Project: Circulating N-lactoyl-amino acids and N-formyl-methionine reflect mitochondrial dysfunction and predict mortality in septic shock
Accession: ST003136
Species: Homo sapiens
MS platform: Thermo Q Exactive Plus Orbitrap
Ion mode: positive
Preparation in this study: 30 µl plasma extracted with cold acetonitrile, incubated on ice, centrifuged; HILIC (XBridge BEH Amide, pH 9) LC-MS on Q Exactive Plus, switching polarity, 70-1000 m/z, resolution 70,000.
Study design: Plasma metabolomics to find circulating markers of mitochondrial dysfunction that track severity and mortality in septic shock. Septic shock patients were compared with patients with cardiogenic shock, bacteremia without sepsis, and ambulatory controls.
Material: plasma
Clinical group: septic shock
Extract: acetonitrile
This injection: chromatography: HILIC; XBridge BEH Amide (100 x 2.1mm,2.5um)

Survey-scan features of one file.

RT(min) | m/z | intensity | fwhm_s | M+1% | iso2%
6.81 | 315.099 | 1.2e6 | 7 | - | -
6.83 | 331.053 | 7.0e6 | 8 | 10 | -
6.87 | 131.082 | 2.6e6 | 19 | 5 | -
6.87 | 130.050 | 9.8e5 | 37 | 6 | -
6.89 | 282.058 | 1.9e6 | 8 | 8 | 8
6.89 | 147.076 | 1.3e6 | 36 | 6 | -
6.89 | 337.061 | 9.8e5 | 26 | - | -
6.93 | 337.171 | 5.6e6 | 6 | 14 | 2
6.93 | 343.192 | 3.0e6 | 6 | 6 | 2
6.97 | 295.150 | 3.5e6 | 10 | 11 | 2
6.97 | 301.170 | 1.9e6 | 9 | 5 | -
6.99 | 156.077 | 6.2e6 | 29 | 7 | 1
6.99 | 170.092 | 1.2e6 | 21 | - | -
6.99 | 110.071 | 1.1e6 | 29 | 5 | -
7.05 | 309.166 | 2.8e6 | 8 | 13 | 2
7.05 | 315.186 | 1.5e6 | 8 | 6 | -
7.09 | 241.031 | 3.3e6 | 17 | 5 | 9
7.09 | 263.013 | 1.1e6 | 17 | 6 | 9
7.18 | 118.086 | 1.4e6 | 71 | - | -
7.53 | 128.954 | 2.3e6 | 66 | 1 | 1
7.55 | 203.150 | 2.9e7 | 10 | 9 | -
7.82 | 188.139 | 1.2e6 | 11 | 8 | -
7.84 | 156.077 | 1.8e6 | 13 | - | -
7.97 | 189.135 | 7.3e6 | 13 | 8 | -
8.05 | 127.098 | 2.0e6 | 9 | - | -
8.05 | 197.101 | 1.6e6 | 11 | 7 | -
8.10 | 175.119 | 1.2e8 | 17 | 7 | -
8.10 | 130.097 | 3.9e6 | 10 | 5 | -
8.10 | 176.116 | 1.8e6 | 17 | 22 | -
8.10 | 246.181 | 1.0e6 | 7 | 12 | -
8.12 | 84.081 | 5.3e6 | 7 | - | -
8.14 | 127.098 | 1.3e6 | 19 | 7 | -
8.16 | 118.086 | 1.3e6 | 22 | - | -
8.18 | 147.113 | 3.1e7 | 15 | 0 | -
8.18 | 161.128 | 2.2e7 | 11 | 8 | -
8.18 | 130.086 | 1.6e7 | 15 | 7 | -
8.18 | 116.071 | 8.7e6 | 32 | 5 | 1
8.18 | 133.097 | 8.3e6 | 30 | 6 | 1
8.18 | 130.097 | 2.5e6 | 9 | - | -
8.18 | 191.076 | 2.2e6 | 17 | 7 | -
8.18 | 115.087 | 2.1e6 | 32 | 5 | -
8.18 | 148.116 | 2.0e6 | 15 | 2 | -
8.18 | 102.091 | 1.7e6 | 19 | 7 | -
8.20 | 189.160 | 1.0e7 | 10 | 10 | -
8.20 | 84.081 | 5.2e6 | 14 | 6 | -
8.20 | 169.095 | 2.0e6 | 16 | 5 | -
8.45 | 118.086 | 1.2e6 | 113 | - | -
8.58 | 175.144 | 1.2e7 | 10 | 9 | -
8.93 | 156.077 | 1.1e6 | 42 | - | -
9.04 | 122.081 | 9.9e5 | 317 | - | -
9.08 | 346.009 | 2.5e6 | 60 | 11 | 2
9.21 | 315.080 | 5.3e6 | 80 | 11 | -
10.15 | 175.119 | 1.2e6 | 32 | - | -
10.95 | 118.086 | 1.1e6 | 56 | - | -
11.43 | 118.086 | 1.1e6 | 32 | - | -
11.78 | 118.086 | 1.1e6 | 19 | - | -
12.07 | 118.086 | 1.0e6 | 15 | - | -
12.33 | 118.086 | 9.5e5 | 9 | - | -
12.51 | 118.086 | 9.6e5 | 8 | - | -
13.26 | 118.086 | 1.0e6 | 5 | - | -
13.52 | 118.086 | 1.0e6 | 15 | - | -
14.14 | 118.086 | 1.1e6 | 49 | - | -
14.27 | 122.081 | 1.2e6 | 99 | - | -
14.27 | 276.196 | 1.0e6 | 7 | 18 | -
14.73 | 256.300 | 4.4e6 | 9 | 19 | 1
14.86 | 88.076 | 1.1e6 | 279 | - | -
14.95 | 88.076 | 1.2e6 | 5 | - | -
15.06 | 88.076 | 1.2e6 | 30 | 5 | -
15.08 | 130.159 | 2.6e6 | 7 | 9 | -
15.46 | 85.040 | 2.1e7 | 5 | - | -
15.46 | 101.071 | 7.0e6 | 4 | - | -
15.46 | 85.076 | 4.4e6 | 4 | - | -
15.46 | 115.050 | 3.2e6 | 4 | - | -
15.46 | 101.035 | 3.1e6 | 4 | - | -
15.46 | 76.039 | 2.4e6 | 4 | - | -
15.48 | 124.087 | 8.4e8 | 5 | 7 | -
15.48 | 83.060 | 8.7e6 | 5 | - | -
15.48 | 82.048 | 1.1e6 | 5 | - | -
